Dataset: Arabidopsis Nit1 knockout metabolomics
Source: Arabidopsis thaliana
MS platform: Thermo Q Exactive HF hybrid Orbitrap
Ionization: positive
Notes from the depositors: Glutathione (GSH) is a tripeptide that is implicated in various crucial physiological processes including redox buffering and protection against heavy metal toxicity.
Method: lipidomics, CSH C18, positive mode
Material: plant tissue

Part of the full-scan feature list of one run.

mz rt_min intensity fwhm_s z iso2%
149.024 0.05 2.4e6 2 - -
163.133 0.16 1.3e6 12 - -
149.023 0.17 2.7e6 8 - -
149.024 0.27 2.7e6 9 - -
202.126 0.37 5.8e5 2 - -
236.168 0.38 1.8e6 2 - -
399.122 0.38 1.5e6 2 - -
212.059 0.38 1.4e6 1 - -
414.162 0.38 1.3e6 2 - -
741.224 0.38 9.8e5 1 - -
252.109 0.38 5.9e5 2 - -
595.166 0.39 5.1e6 2 - -
149.023 0.39 3.6e6 4 - -
332.134 0.39 3.1e6 1 - -
409.111 0.39 2.9e6 1 1 37
194.085 0.39 1.6e6 2 - -
360.150 0.39 1.5e6 2 - -
433.113 0.39 1.5e6 2 - -
158.081 0.39 9.7e5 1 - -
258.110 0.39 8.1e5 2 - -
180.069 0.39 7.2e5 1 - -
373.128 0.39 6.3e5 1 - -
404.156 0.39 4.3e6 2 1 -
185.033 0.39 4.1e6 1 - -
441.137 0.39 4.0e6 1 - -
369.118 0.39 3.3e6 2 1 -
219.027 0.39 2.8e6 1 - -
381.095 0.39 2.4e6 2 - -
808.303 0.39 2.2e6 2 1 -
617.127 0.39 2.2e6 2 1 -
303.084 0.39 2.2e6 1 - -
575.176 0.39 2.1e6 2 1 -
633.121 0.39 2.1e6 1 - -
321.095 0.39 2.1e6 1 - -
373.080 0.39 1.8e6 2 - -
335.110 0.39 1.7e6 1 - -
813.258 0.39 1.6e6 1 - -
362.064 0.39 1.6e6 2 1 -
591.148 0.39 1.6e6 1 - -
319.079 0.39 1.5e6 1 - -
232.041 0.39 1.5e6 1 - -
379.043 0.39 1.4e6 2 - -
338.064 0.39 1.3e6 1 - -
535.182 0.39 1.2e6 2 1 -
180.087 0.39 1.2e6 1 - -
305.100 0.39 1.1e6 1 - -
291.084 0.39 1.1e6 1 - -
364.083 0.39 1.0e6 1 - -
409.184 0.39 8.8e5 1 - -
360.165 0.39 8.3e5 2 - -
136.062 0.39 8.0e5 1 - -
365.066 0.39 7.5e5 1 - -
162.055 0.39 6.9e5 5 - -
389.157 0.39 6.7e5 1 - -
401.122 0.39 6.6e5 1 - -
307.079 0.39 6.6e5 1 - -
258.074 0.39 6.4e5 2 - -
263.017 0.39 6.4e5 1 - -
339.085 0.39 6.0e5 1 - -
480.127 0.39 5.9e5 1 - -
193.126 0.39 5.7e5 2 - -
282.155 0.39 5.6e5 3 - -
631.143 0.40 4.3e6 2 1 8
558.282 0.40 2.1e6 2 1 -
261.156 0.40 1.9e6 2 - -
143.082 0.40 1.6e6 2 - -
254.161 0.40 1.0e6 2 - -
393.135 0.40 9.8e5 1 - -
312.143 0.40 8.9e5 1 - -
352.048 0.40 8.1e5 1 - -
240.866 0.40 7.5e5 1 - -
293.182 0.40 7.1e5 2 - -
271.976 0.41 2.8e6 2 - -
290.848 0.41 2.8e6 1 - -
139.915 0.41 2.6e6 2 - -
206.886 0.41 2.2e6 1 - -
223.876 0.41 1.2e6 1 - -
274.874 0.41 1.2e6 1 - -
173.140 0.41 1.2e6 2 - -
307.838 0.41 8.7e5 1 - -
538.133 0.41 8.1e5 2 - -
222.988 0.41 7.8e5 1 - -
159.124 0.41 7.7e5 2 - -
122.925 0.41 7.3e5 1 - -
307.177 0.41 5.9e5 2 - -
518.207 0.41 5.7e5 2 - -
252.046 0.41 3.6e6 2 1 7
132.126 0.41 2.1e6 2 - -
202.030 0.41 1.2e6 2 - -
192.142 0.41 1.1e6 2 - -
145.145 0.41 1.1e6 2 - -
132.102 0.41 1.0e6 3 - -
150.078 0.41 9.9e5 2 - -
188.176 0.41 9.3e5 2 - -
236.905 0.41 8.0e5 2 - -
156.042 0.41 6.1e5 2 - -
213.075 0.41 5.8e5 2 - -
175.119 0.42 4.7e6 3 1 -
166.086 0.42 2.6e6 4 1 -
189.053 0.42 1.1e6 2 - -
